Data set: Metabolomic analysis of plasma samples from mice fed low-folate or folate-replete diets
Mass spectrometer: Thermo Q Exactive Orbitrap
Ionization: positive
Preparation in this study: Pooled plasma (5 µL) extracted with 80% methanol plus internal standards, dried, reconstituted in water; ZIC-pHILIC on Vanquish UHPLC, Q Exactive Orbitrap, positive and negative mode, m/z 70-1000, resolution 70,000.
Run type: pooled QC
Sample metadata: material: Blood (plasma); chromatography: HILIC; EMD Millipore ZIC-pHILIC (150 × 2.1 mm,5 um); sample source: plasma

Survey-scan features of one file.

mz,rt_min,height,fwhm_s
1064.943,27.57,9.2e4,1
1031.172,27.57,6.2e4,2
1089.280,27.58,1.4e5,5
1034.626,27.58,8.5e4,2
1035.768,27.58,6.7e4,3
1097.188,27.58,5.7e4,3
1092.287,27.58,5.5e4,2
1089.344,27.59,8.4e4,2
1070.914,27.59,7.8e4,2
1012.394,27.59,7.3e4,2
1050.371,27.59,6.8e4,2
1093.008,27.59,6.7e4,5
1068.561,27.59,6.2e4,3
1089.029,27.59,5.9e4,6
1079.448,27.59,5.8e4,3
1042.080,27.59,7.2e4,3
1088.340,27.59,5.8e4,2
1091.536,27.60,9.8e4,3
1059.924,27.60,6.4e4,2
1083.274,27.60,8.1e4,2
1007.529,27.60,6.6e4,2
1091.786,27.61,1.2e5,1
1067.679,27.61,6.7e4,2
1041.662,27.61,5.9e4,2
1050.964,27.61,5.7e4,2
1043.147,27.61,5.5e4,2
1068.129,27.61,5.4e4,2
1072.387,27.61,9.0e4,2
1078.177,27.61,7.4e4,3
1092.408,27.61,6.9e4,4
1014.784,27.61,5.7e4,2
1086.910,27.61,5.4e4,2
1032.772,27.61,6.8e4,2
1047.934,27.61,6.3e4,4
1061.092,27.61,5.8e4,2
1058.104,27.61,5.6e4,3
1089.910,27.62,9.4e4,4
1091.525,27.62,8.0e4,4
1046.581,27.62,8.5e4,3
1046.807,27.62,7.0e4,3
